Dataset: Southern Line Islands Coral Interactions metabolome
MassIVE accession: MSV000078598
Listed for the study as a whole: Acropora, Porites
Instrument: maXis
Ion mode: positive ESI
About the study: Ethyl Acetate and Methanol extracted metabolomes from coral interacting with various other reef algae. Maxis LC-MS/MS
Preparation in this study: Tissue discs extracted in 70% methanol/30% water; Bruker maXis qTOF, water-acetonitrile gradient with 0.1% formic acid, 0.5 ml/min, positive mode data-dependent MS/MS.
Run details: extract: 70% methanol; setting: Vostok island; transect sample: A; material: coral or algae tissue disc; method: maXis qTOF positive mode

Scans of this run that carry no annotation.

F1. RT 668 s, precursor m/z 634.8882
strong (>30%): 226.951
medium (5-30%): 631.566 631.498 602.576 575.542 573.476 564.352 489.443 410.247 362.923 298.129 282.981 280.276 257.130 252.125 227.165 208.134 199.035 197.066 192.105 176.037 158.964 151.149 151.073 137.059 130.165 117.093 111.117

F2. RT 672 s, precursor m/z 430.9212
strong (>30%): 158.965
medium (5-30%): 429.345 429.312 429.220 388.243 375.257 373.242 372.269 361.251 345.293 318.215 317.171 312.291 308.236 305.204 303.180 301.239 272.139 251.130 247.088 233.113 227.129 226.951 193.083 192.172 123.040 119.083 109.066

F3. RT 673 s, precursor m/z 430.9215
strong (>30%): 339.122 301.134 226.951 158.967 75.931 74.033
medium (5-30%): 429.316 377.220 371.180 334.251 319.201 319.150 317.211 315.113 311.291 309.153 305.204 273.164 242.139 241.109 234.129 164.115 161.022 159.970 153.095 147.129 133.087 123.117

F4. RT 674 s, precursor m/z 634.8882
strong (>30%): 632.566 430.913 362.926 226.952
medium (5-30%): 633.372 633.319 632.521 619.590 521.226 506.690 487.381 394.274 363.941 352.251 344.395 335.237 317.201 310.032 297.101 294.936 277.129 244.175 227.961 215.126 208.122 156.092 142.122 90.976

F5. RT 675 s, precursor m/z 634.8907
strong (>30%): 226.951
medium (5-30%): 633.373 632.577 632.407 632.364 631.564 631.526 631.493 619.624 574.301 569.259 565.364 562.160 377.328 362.923 351.172 303.111 298.131 295.149 294.937 279.157 261.229 228.952 225.118 219.141 165.095 163.152 158.967

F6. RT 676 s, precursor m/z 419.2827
strong (>30%): 417.432 417.321 417.210 416.430 381.173 363.190 361.160 359.213 357.282 357.203 340.219 333.204 317.123 305.204 293.133 277.179 267.100 265.145 262.146 217.154 217.042 209.080 208.108 161.090 155.066 139.073 124.077 95.095

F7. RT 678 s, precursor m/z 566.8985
strong (>30%): 226.951 158.964
medium (5-30%): 565.377 565.318 564.842 564.613 564.372 563.476 563.379 549.418 520.573 479.535 381.391 330.177 325.169 292.301 284.293 283.325 282.318 268.207 227.953 219.056 181.922 179.077 158.890 139.070 113.062 96.088

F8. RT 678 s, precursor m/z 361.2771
strong (>30%): 361.274 359.204 359.158 335.187 321.034 317.208 305.201 305.128 303.153 293.180 288.063 277.166 264.194 245.078 237.071 227.946 226.950 193.078 190.981 158.961 147.044 131.967 124.863 123.042 109.106 90.978
medium (5-30%): 305.844 303.111

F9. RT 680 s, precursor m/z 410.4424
strong (>30%): 186.186 158.154
medium (5-30%): 367.281 362.230 346.239 343.227 342.133 335.218 313.323 313.189 305.144 303.235 292.177 284.288 280.288 271.197 228.233 200.208 187.191 172.172 160.153 159.159 157.990 140.140 137.142 128.986 112.111 95.081

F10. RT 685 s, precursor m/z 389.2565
strong (>30%): 387.229 373.130 333.312 333.171 321.162 277.139 271.152 263.165 261.219 261.142 247.094 241.139 238.092 223.083 221.122 211.093 207.098 188.984 183.067 165.049 149.019 135.118 125.106 123.101 123.079 119.093 107.093 105.950

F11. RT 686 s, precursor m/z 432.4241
strong (>30%): 319.186 226.954 158.964
medium (5-30%): 430.258 415.285 377.216 375.220 375.188 374.242 365.184 363.197 359.211 354.889 315.205 314.265 293.128 279.154 267.145 251.939 239.042 237.109 235.139 212.855 208.099 205.090 193.047 179.124 123.090

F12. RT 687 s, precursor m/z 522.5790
strong (>30%): 520.584
medium (5-30%): 520.434 520.317 519.847 519.297 519.263 511.446 481.247 478.411 419.773 410.438 395.228 389.295 389.246 368.168 331.212 289.108 282.318 271.322 270.315 265.149 256.262 254.284 222.162 212.246 135.120 123.044 110.108

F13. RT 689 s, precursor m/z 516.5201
strong (>30%): 514.619 514.527 514.426 514.363 513.401 513.382 489.531 363.262 334.298 291.116 250.110 237.132 226.951 151.151
medium (5-30%): 447.357 418.306 417.264 404.276 382.192 347.218 275.188 270.307 245.183 244.943 222.115 211.131 205.121 179.095

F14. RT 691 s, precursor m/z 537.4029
strong (>30%): 535.566 535.337 534.573 534.390 518.504 507.329 504.318 495.260 493.553 466.294 446.368 383.137 340.762 337.167 333.243 322.228 309.082 284.299 282.315 258.274 255.286 254.282 236.137 228.234 214.134 190.097 182.045 147.114

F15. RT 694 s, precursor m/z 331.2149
strong (>30%): 331.210
medium (5-30%): 329.193 313.204 273.167 268.270 261.138 252.078 189.211 165.098 138.974 138.906 137.061 127.088 119.089 114.086

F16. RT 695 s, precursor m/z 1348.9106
strong (>30%): 686.437 685.434
medium (5-30%): 687.440
weak (<5%): 1146.859 1123.017 1103.136 1095.277 938.649 840.744 727.463 726.494 691.499 689.809 689.501 688.448 688.195 686.750 685.332 684.290 665.451 663.484 663.451 632.316 624.567 621.289 431.110 407.218 362.954

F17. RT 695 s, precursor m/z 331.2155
strong (>30%): 329.184 321.775 269.270 268.265 255.091 240.280 233.754 200.146 192.097 192.077 177.031 164.919 154.970 125.025 121.100 107.092
medium (5-30%): 163.086

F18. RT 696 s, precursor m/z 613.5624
strong (>30%): 611.539
medium (5-30%): 611.637 611.349 610.499 610.378 564.327 557.415 545.425 544.521 543.400 501.456 415.290 331.153 319.156 282.320 281.179 275.118 271.085 257.133 255.257 253.178 251.111 227.152 205.086 193.152 151.114 147.065 125.108

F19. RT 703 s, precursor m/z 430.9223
strong (>30%): 235.135 226.949 158.963
medium (5-30%): 429.230 415.278 404.388 375.216 374.226 371.270 363.280 361.288 361.242 349.183 340.355 331.259 316.159 312.292 311.301 303.201 277.182 209.071 191.105 177.021 175.146 167.101 166.092 161.059 133.083

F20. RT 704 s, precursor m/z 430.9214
strong (>30%): 429.291 226.951 158.964
medium (5-30%): 429.321 429.246 429.202 412.250 390.796 385.194 345.268 344.236 331.096 312.299 307.168 295.162 293.135 285.084 275.107 266.332 256.190 254.085 218.064 215.067 160.971 158.837 125.094 123.084 61.980

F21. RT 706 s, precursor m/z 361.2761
strong (>30%): 361.273 359.197 345.226 344.147 317.271 317.221 305.210 305.155 303.190 303.121 301.183 291.196 277.179 233.110 232.976 229.860 226.952 225.028 219.126 191.171 186.138 163.073 159.965 158.964 136.110 126.036 122.035 90.979

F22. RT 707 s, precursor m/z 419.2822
strong (>30%): 417.290 417.249 403.172 399.249 384.475 362.215 359.240 354.240 347.211 332.165 321.133 307.234 303.086 294.134 293.134 292.055 277.142 264.989 263.123 256.298 233.119 225.076 218.025 215.835 205.124 198.183 175.117 173.055

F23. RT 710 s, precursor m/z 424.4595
strong (>30%): 200.200 172.170
medium (5-30%): 405.213 390.269 387.177 359.218 329.176 281.276 269.110 264.035 253.138 218.923 207.207 205.044 199.030 195.082 189.014 186.190 181.082 180.986 173.173 172.096 163.074 162.137 155.151 133.099 130.160 123.040

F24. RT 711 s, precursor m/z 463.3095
strong (>30%): 461.358 461.322 461.270 448.271 444.281 418.310 415.372 406.299 403.235 351.179 348.228 319.225 295.152 295.115 263.120 262.078 255.130 199.103 193.087 189.086 177.092 171.063 161.102 159.123 149.098 136.080 124.048 123.046

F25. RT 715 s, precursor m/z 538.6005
strong (>30%): 538.595 536.581 286.307 282.321 256.262
medium (5-30%): 535.603 535.365 535.331 521.646 520.578 520.279 503.448 478.546 403.440 343.221 295.153 284.288 271.145 254.283 248.103 212.112 179.069 171.032 158.962 135.002 133.115 123.117 111.115

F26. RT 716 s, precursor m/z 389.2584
strong (>30%): 387.249 387.211 387.173 366.349 362.860 341.204 335.183 333.269 333.170 331.210 319.217 289.108 279.168 277.133 275.158 261.152 225.109 219.855 205.047 201.040 195.071 188.979 177.169 177.082 165.083 163.145 161.057 149.030

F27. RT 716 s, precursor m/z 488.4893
strong (>30%): 486.410 486.383 486.343 472.323 471.487 470.466 431.329 429.472 429.257 377.302 371.214 367.161 322.341 318.315 296.295 277.100 271.116 258.274 240.266 218.935 207.142 203.100 191.070 175.138 158.967 147.119 143.108 109.067

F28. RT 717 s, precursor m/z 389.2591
strong (>30%): 387.235 378.931 333.207 331.234 329.205 323.162 319.226 319.189 319.114 317.210 292.195 287.141 286.811 273.971 273.169 263.088 252.151 232.211 178.983 164.107 158.987 150.096 149.115 149.024 145.103 123.037 105.959 97.028

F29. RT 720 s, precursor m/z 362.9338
strong (>30%): 361.268 361.217 226.955 158.965
medium (5-30%): 361.326 361.149 360.263 319.195 307.156 305.207 303.232 303.151 299.197 294.233 275.192 257.108 247.125 240.778 237.104 229.010 221.116 209.076 207.137 195.107 161.115 147.005 137.054 90.979

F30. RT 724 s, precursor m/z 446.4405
strong (>30%): 446.442 444.307 443.334 431.276 429.274 411.333 402.301 401.256 389.212 387.318 387.263 361.152 309.065 294.168 289.063 279.963 278.137 264.167 244.066 241.996 228.857 195.093 179.143 161.029 140.072 138.025 125.106 123.044
